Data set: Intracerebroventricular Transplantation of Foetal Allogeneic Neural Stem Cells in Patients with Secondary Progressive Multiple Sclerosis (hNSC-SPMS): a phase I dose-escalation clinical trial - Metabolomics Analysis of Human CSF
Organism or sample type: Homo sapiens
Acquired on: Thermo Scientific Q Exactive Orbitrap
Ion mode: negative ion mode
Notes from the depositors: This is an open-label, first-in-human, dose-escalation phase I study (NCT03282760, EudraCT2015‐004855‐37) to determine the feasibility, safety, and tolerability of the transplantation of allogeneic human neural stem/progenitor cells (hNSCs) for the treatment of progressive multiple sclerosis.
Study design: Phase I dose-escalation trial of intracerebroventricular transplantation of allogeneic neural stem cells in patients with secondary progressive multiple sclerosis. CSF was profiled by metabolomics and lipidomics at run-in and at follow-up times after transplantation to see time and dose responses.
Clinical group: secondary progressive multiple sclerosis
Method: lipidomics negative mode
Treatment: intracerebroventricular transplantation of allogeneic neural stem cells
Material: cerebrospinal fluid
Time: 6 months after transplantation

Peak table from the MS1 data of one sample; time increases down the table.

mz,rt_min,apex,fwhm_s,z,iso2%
134.894,0.17,2.3e6,4,-,-
136.891,0.17,8.8e5,4,-,-
180.859,0.17,8.3e5,4,-,-
177.859,0.17,5.5e5,4,-,-
178.858,0.17,5.1e5,4,-,-
174.860,0.17,5.0e5,2,-,-
176.858,0.17,4.4e5,2,-,-
197.807,0.17,3.9e5,6,-,-
191.019,0.19,5.1e6,4,1,-
502.633,0.19,2.7e6,7,-,-
560.592,0.19,2.4e6,7,-,-
326.760,0.19,2.4e6,7,-,-
444.674,0.19,2.3e6,7,-,-
500.636,0.19,2.2e6,6,-,-
442.677,0.19,2.2e6,7,-,-
562.589,0.19,2.1e6,7,-,-
504.630,0.19,2.0e6,7,-,-
558.595,0.19,1.6e6,7,-,-
446.671,0.19,1.5e6,7,-,-
324.763,0.19,1.2e6,7,-,-
796.421,0.19,1.2e6,7,-,-
564.586,0.19,1.2e6,7,-,-
135.029,0.19,1.1e6,8,-,-
386.716,0.19,1.1e6,7,-,-
384.719,0.19,1.1e6,7,-,-
506.627,0.19,1.0e6,7,-,-
440.680,0.19,8.3e5,7,-,-
498.639,0.19,7.2e5,7,-,-
448.669,0.19,6.3e5,7,-,-
388.713,0.19,5.7e5,7,-,-
382.722,0.19,5.0e5,6,-,-
189.040,0.19,3.2e5,10,-,-
165.837,0.19,3.1e5,6,-,-
163.839,0.19,2.8e5,7,-,-
173.008,0.19,2.4e5,6,-,-
308.099,0.19,2.3e5,4,-,-
436.853,0.19,1.7e5,6,-,-
195.051,0.19,1.6e5,6,-,-
234.859,0.19,1.2e5,5,-,-
268.801,0.21,9.3e6,9,-,-
270.798,0.21,6.0e6,9,-,-
266.804,0.21,5.6e6,7,-,-
272.795,0.21,1.9e6,7,-,-
210.842,0.21,1.9e6,9,-,-
328.757,0.21,1.7e6,7,-,-
794.424,0.21,1.4e6,7,-,-
208.845,0.21,1.4e6,9,-,-
152.883,0.21,1.0e6,9,-,-
150.886,0.21,1.0e6,9,-,-
212.839,0.21,8.9e5,9,-,-
145.061,0.21,8.0e5,12,-,-
330.754,0.21,7.9e5,7,-,-
584.636,0.21,4.7e5,7,-,-
154.880,0.21,3.7e5,9,-,-
274.793,0.21,2.8e5,7,-,-
214.836,0.21,2.1e5,7,-,-
284.775,0.21,1.6e5,6,-,-
167.020,0.25,5.7e5,9,-,-
468.719,0.25,4.9e5,7,-,-
348.807,0.25,3.7e5,7,-,-
192.988,0.25,3.6e5,9,-,-
528.675,0.25,2.7e5,7,-,-
295.005,0.25,2.3e5,9,-,-
464.725,0.25,2.1e5,6,-,-
546.728,0.25,1.9e5,6,-,-
322.856,0.25,1.9e5,6,-,-
542.626,0.25,1.8e5,5,-,-
588.631,0.25,1.6e5,6,-,-
346.901,0.25,1.5e5,6,-,-
664.642,0.25,1.5e5,6,-,-
514.727,0.25,1.3e5,6,-,-
540.629,0.25,1.3e5,5,-,-
354.799,0.25,1.2e5,6,-,-
215.033,0.27,1.1e7,10,1,33
292.846,0.27,3.3e6,7,-,-
314.893,0.27,3.2e6,9,1,94
290.849,0.27,2.5e6,7,-,-
294.843,0.27,1.6e6,7,-,-
232.890,0.27,1.3e6,9,-,-
258.932,0.27,1.2e6,10,-,-
234.887,0.27,1.2e6,9,-,-
396.896,0.27,1.1e6,9,-,-
398.893,0.27,1.1e6,9,-,-
318.887,0.27,1.0e6,9,-,-
538.855,0.27,9.8e5,9,1,45
480.897,0.27,9.7e5,9,-,-
514.811,0.27,9.5e5,7,-,-
478.900,0.27,9.5e5,9,-,-
374.849,0.27,8.8e5,9,-,-
146.982,0.27,7.9e5,9,-,-
456.852,0.27,7.8e5,9,-,-
536.858,0.27,7.7e5,9,-,-
596.814,0.27,7.4e5,7,-,-
490.766,0.27,7.0e5,7,-,-
372.852,0.27,6.8e5,7,-,-
572.770,0.27,6.5e5,7,-,-
620.859,0.27,6.5e5,9,-,-
350.804,0.27,6.2e5,7,-,-
512.814,0.27,6.1e5,7,-,-
454.855,0.27,6.0e5,7,-,-
203.020,0.27,5.9e5,10,-,-
516.808,0.27,5.6e5,7,-,-
630.729,0.27,5.5e5,7,-,-
250.835,0.27,5.4e5,9,-,-
654.773,0.27,5.2e5,7,-,-
548.725,0.27,5.1e5,7,-,-
492.763,0.27,5.1e5,7,-,-
174.930,0.27,4.9e5,9,-,-
466.722,0.27,4.9e5,7,-,-
678.818,0.27,4.8e5,9,-,-
432.808,0.27,4.8e5,7,-,-
574.767,0.27,4.8e5,7,-,-
656.770,0.27,4.7e5,7,-,-
608.681,0.27,4.7e5,7,-,-
632.726,0.27,4.7e5,7,-,-
618.862,0.27,4.6e5,9,-,-
594.817,0.27,4.6e5,9,-,-
550.722,0.27,4.5e5,7,-,-
606.684,0.27,4.3e5,7,-,-
526.678,0.27,4.1e5,7,-,-
598.811,0.27,4.0e5,7,-,-
248.838,0.27,4.0e5,9,-,-
400.890,0.27,3.9e5,9,-,-
376.846,0.27,3.9e5,7,-,-
497.094,0.27,3.8e5,11,1,56
488.769,0.27,3.8e5,7,-,-
582.640,0.27,3.7e5,6,-,-
570.773,0.27,3.7e5,7,-,-
352.802,0.27,3.6e5,7,-,-
586.634,0.27,3.6e5,7,-,-
236.884,0.27,3.5e5,9,-,-
296.840,0.27,3.5e5,7,-,-
524.681,0.27,3.4e5,6,-,-
176.927,0.27,3.2e5,10,-,-
680.815,0.27,3.1e5,9,-,-
458.849,0.27,3.1e5,9,-,-
676.821,0.27,3.1e5,9,-,-
634.723,0.27,3.0e5,7,-,-
652.776,0.27,3.0e5,7,-,-
434.805,0.27,3.0e5,7,-,-
610.678,0.27,2.9e5,7,-,-
430.811,0.27,2.9e5,7,-,-
550.639,0.27,2.8e5,6,-,-
628.732,0.27,2.7e5,7,-,-
148.979,0.27,2.7e5,9,-,-
736.777,0.27,2.7e5,7,-,-
470.716,0.27,2.6e5,6,-,-
712.732,0.27,2.6e5,6,-,-
760.821,0.27,2.6e5,7,-,-
552.720,0.27,2.5e5,7,-,-
408.763,0.27,2.5e5,7,-,-
518.806,0.27,2.4e5,9,-,-
494.761,0.27,2.4e5,7,-,-
252.832,0.27,2.3e5,9,-,-
596.731,0.27,2.3e5,7,-,-
576.765,0.27,2.2e5,9,-,-
714.729,0.27,2.2e5,7,-,-
690.684,0.27,2.2e5,6,-,-
572.686,0.27,2.1e5,6,-,-
410.760,0.27,2.1e5,6,-,-
688.687,0.27,2.1e5,6,-,-
548.642,0.27,2.0e5,6,-,-
658.768,0.27,2.0e5,6,-,-
738.774,0.27,1.9e5,6,-,-
574.683,0.27,1.9e5,6,-,-
205.017,0.27,1.9e5,10,-,-
666.640,0.27,1.8e5,6,-,-
571.112,0.27,1.8e5,11,1,68
604.687,0.27,1.7e5,6,-,-
692.682,0.27,1.7e5,5,-,-
654.690,0.27,1.6e5,6,-,-
426.708,0.27,1.6e5,5,-,-
710.735,0.27,1.5e5,5,-,-
424.711,0.27,1.5e5,5,-,-
552.636,0.27,1.5e5,6,-,-
530.673,0.27,1.5e5,6,-,-
368.948,0.27,1.4e5,7,-,-
448.756,0.27,1.4e5,6,-,-
758.824,0.27,1.4e5,7,-,-
320.859,0.27,1.4e5,6,-,-
734.779,0.27,1.4e5,6,-,-
286.945,0.27,1.4e5,5,-,-
482.670,0.27,1.4e5,5,-,-
680.732,0.27,1.4e5,7,-,-
656.687,0.27,1.3e5,5,-,-
450.753,0.27,1.3e5,6,-,-
632.642,0.27,1.3e5,5,-,-
608.598,0.27,1.3e5,6,-,-
740.771,0.27,1.3e5,5,-,-
470.803,0.27,1.3e5,6,-,-
344.904,0.27,1.3e5,6,-,-
474.797,0.27,1.2e5,6,-,-
570.690,0.27,1.2e5,5,-,-
310.990,0.27,1.2e5,7,-,-
634.640,0.27,1.2e5,5,-,-
338.938,0.29,3.5e6,10,1,59
280.979,0.29,3.3e6,12,1,30
256.934,0.29,2.0e6,10,-,-
420.941,0.29,1.8e6,10,1,62
502.944,0.29,1.4e6,11,1,61
198.975,0.29,1.2e6,12,-,-
269.088,0.29,9.0e5,6,-,-
560.903,0.29,8.5e5,10,1,92
272.883,0.29,5.8e5,9,-,-
642.906,0.29,5.0e5,10,-,-
274.880,0.29,4.9e5,9,-,-
644.904,0.29,4.5e5,10,-,-
200.972,0.29,4.3e5,12,-,-
702.862,0.29,4.0e5,9,-,-
342.932,0.29,3.8e5,9,-,-
620.776,0.29,3.1e5,9,-,-
482.894,0.29,3.0e5,9,-,-
726.907,0.29,3.0e5,9,-,-
622.856,0.29,3.0e5,7,-,-
724.910,0.29,3.0e5,9,-,-
496.845,0.29,2.9e5,7,-,-
700.865,0.29,2.8e5,9,-,-
438.886,0.29,2.8e5,9,-,-
436.889,0.29,2.7e5,9,-,-
564.897,0.29,2.7e5,10,-,-
518.892,0.29,2.6e5,10,-,-
217.048,0.29,2.4e5,10,-,-
598.728,0.29,2.4e5,7,-,-
520.889,0.29,2.4e5,9,-,-
560.820,0.29,2.3e5,9,-,-
356.883,0.29,2.2e5,9,-,-
538.772,0.29,2.2e5,7,-,-
354.886,0.29,2.1e5,7,-,-
704.859,0.29,2.0e5,7,-,-
472.800,0.29,2.0e5,7,-,-
618.779,0.29,2.0e5,9,-,-
622.773,0.29,2.0e5,6,-,-
260.929,0.29,1.9e5,10,-,-
414.842,0.29,1.9e5,7,-,-
494.848,0.29,1.8e5,7,-,-
392.993,0.29,1.8e5,9,-,-
678.735,0.29,1.8e5,7,-,-
424.935,0.29,1.7e5,10,-,-
412.844,0.29,1.7e5,6,-,-
340.851,0.29,1.7e5,10,-,-
784.865,0.29,1.6e5,7,-,-
762.818,0.29,1.6e5,7,-,-
646.901,0.29,1.6e5,7,-,-
600.810,0.29,1.6e5,9,-,-
422.855,0.29,1.5e5,9,-,-
760.739,0.29,1.5e5,6,-,-
542.852,0.29,1.4e5,11,-,-
536.775,0.29,1.4e5,6,-,-
578.848,0.29,1.4e5,7,-,-
682.814,0.29,1.4e5,6,-,-
480.814,0.29,1.4e5,9,-,-
782.868,0.29,1.4e5,7,-,-
276.877,0.29,1.3e5,9,-,-
594.734,0.29,1.3e5,6,-,-
704.777,0.29,1.3e5,6,-,-
554.803,0.29,1.3e5,6,-,-
316.807,0.29,1.3e5,9,-,-
554.718,0.29,1.2e5,6,-,-
530.759,0.29,1.2e5,6,-,-
540.769,0.29,1.2e5,7,-,-
564.814,0.29,1.2e5,7,-,-
736.694,0.29,1.2e5,5,-,-
362.982,0.31,3.8e6,12,1,31
444.985,0.31,2.3e6,11,1,32
584.947,0.31,9.1e5,11,1,62
179.056,0.31,8.9e5,9,-,-
296.927,0.31,7.2e5,10,-,-
171.027,0.31,6.2e5,11,-,-
666.951,0.31,5.5e5,10,1,59
181.071,0.31,5.4e5,6,-,-
378.930,0.31,4.8e5,10,-,-
298.924,0.31,4.7e5,10,-,-
460.934,0.31,4.3e5,8,-,-
227.065,0.31,4.0e5,12,-,-
586.861,0.31,3.6e5,9,-,-
666.868,0.31,3.5e5,9,-,-
542.937,0.31,3.5e5,8,-,-
644.820,0.31,3.2e5,10,-,-
462.930,0.31,3.0e5,10,-,-
504.858,0.31,2.8e5,9,-,-
562.817,0.31,2.7e5,10,-,-
238.968,0.31,2.5e5,10,-,-
642.823,0.31,2.5e5,10,-,-
380.927,0.31,2.4e5,11,-,-
502.861,0.31,2.3e5,11,-,-
726.824,0.31,2.2e5,8,-,-
808.827,0.31,2.1e5,6,-,-
702.779,0.31,2.0e5,7,-,-
544.934,0.31,1.8e5,10,-,-
201.038,0.31,1.8e5,7,-,-
624.856,0.31,1.7e5,9,-,-
646.817,0.31,1.6e5,9,-,-
724.827,0.31,1.6e5,9,-,-
784.783,0.31,1.5e5,7,-,-
806.913,0.31,1.4e5,9,-,-
808.910,0.31,1.4e5,7,-,-
161.045,0.31,1.4e5,9,-,-
478.816,0.31,1.3e5,7,-,-
624.940,0.31,1.3e5,5,-,-
526.989,0.33,1.7e6,9,1,31
608.992,0.33,1.2e6,8,1,33
320.972,0.33,1.1e6,10,1,32
402.975,0.33,7.6e5,10,1,34
484.978,0.33,7.1e5,8,1,32
690.995,0.33,5.9e5,8,1,38
526.905,0.33,5.6e5,8,-,-
608.909,0.33,5.6e5,8,1,70
690.912,0.33,5.0e5,6,-,-
584.864,0.33,3.7e5,9,-,-
444.902,0.33,3.3e5,9,-,-
566.981,0.33,3.3e5,8,-,-
528.902,0.33,3.3e5,8,-,-
668.865,0.33,3.1e5,8,-,-
748.954,0.33,3.0e5,8,-,-
181.009,0.33,2.9e5,11,-,-
364.896,0.33,2.7e5,8,-,-
750.868,0.33,2.5e5,6,-,-
748.871,0.33,2.5e5,10,-,-
417.037,0.33,2.2e5,9,-,-
280.896,0.33,2.2e5,8,-,-
446.899,0.33,2.0e5,9,-,-
335.034,0.33,1.8e5,10,-,-
750.951,0.33,1.7e5,10,-,-
830.874,0.33,1.7e5,6,-,-
460.959,0.33,1.6e5,6,-,-
484.895,0.33,1.6e5,7,-,-
832.872,0.33,1.5e5,6,-,-
806.830,0.33,1.4e5,5,-,-
830.957,0.33,1.4e5,7,-,-
151.060,0.33,1.4e5,5,-,-
391.072,0.33,1.3e5,6,-,-
282.893,0.33,1.3e5,11,-,-
544.851,0.33,1.3e5,5,-,-
588.859,0.33,1.2e5,5,-,-
253.031,0.33,1.2e5,9,-,-
670.862,0.33,1.2e5,5,-,-
141.016,0.35,1.3e7,11,1,1
305.023,0.35,7.5e6,9,1,2
387.027,0.35,7.1e6,7,1,3
223.020,0.35,3.9e6,9,1,-
469.030,0.35,3.8e6,7,1,3
551.033,0.35,2.6e6,7,1,4
345.016,0.35,1.9e6,8,1,-
633.036,0.35,1.5e6,7,1,-
427.019,0.35,1.3e6,8,1,-
509.022,0.35,1.0e6,8,1,-
386.943,0.35,9.5e5,8,1,33
550.950,0.35,9.5e5,7,1,27
632.953,0.35,9.0e5,7,1,32
715.040,0.35,7.5e5,7,1,-
263.013,0.35,7.4e5,8,-,-
468.946,0.35,7.1e5,8,1,32
714.956,0.35,6.7e5,7,1,34
796.960,0.35,4.8e5,6,-,-
591.026,0.35,4.2e5,7,1,-
772.916,0.35,3.4e5,6,-,-
772.998,0.35,3.4e5,6,-,-
692.909,0.35,3.2e5,6,-,-
878.963,0.35,3.0e5,6,-,-
672.945,0.35,2.8e5,7,-,-
797.042,0.35,2.5e5,6,-,-
854.919,0.35,2.5e5,5,-,-
648.901,0.35,2.5e5,5,-,-
566.898,0.35,2.4e5,7,-,-
373.011,0.35,2.0e5,14,-,-
567.007,0.35,2.0e5,8,-,-
774.912,0.35,2.0e5,6,-,-
485.004,0.35,2.0e5,7,-,-
403.000,0.35,1.9e5,8,-,-
855.001,0.35,1.7e5,5,-,-
730.903,0.35,1.7e5,5,-,-
649.010,0.35,1.7e5,6,-,-
856.917,0.35,1.7e5,5,-,-
566.923,0.35,1.7e5,6,-,-
754.946,0.35,1.6e5,6,-,-
542.962,0.35,1.6e5,11,-,-
455.014,0.35,1.6e5,9,-,-
960.966,0.35,1.6e5,6,-,-
624.966,0.35,1.5e5,6,-,-
650.899,0.35,1.4e5,5,-,-
568.895,0.35,1.4e5,6,-,-
798.958,0.35,1.4e5,6,-,-
879.045,0.35,1.3e5,4,-,-
568.978,0.35,1.3e5,7,-,-
673.029,0.35,1.3e5,5,-,-
537.017,0.35,1.2e5,7,-,-
410.988,0.37,1.6e6,7,1,-
574.994,0.37,1.2e6,7,1,-
492.991,0.37,1.1e6,7,1,-
656.998,0.37,9.1e5,6,1,-
739.001,0.37,7.1e5,6,1,-
821.004,0.37,4.0e5,6,-,-
614.987,0.37,4.0e5,7,1,-
532.983,0.37,3.5e5,7,-,-
590.942,0.37,3.4e5,6,-,-
696.990,0.37,3.1e5,6,-,-
508.939,0.37,2.8e5,6,-,-
426.936,0.37,2.1e5,7,-,-
903.007,0.37,2.0e5,5,-,-
590.968,0.37,1.9e5,6,-,-
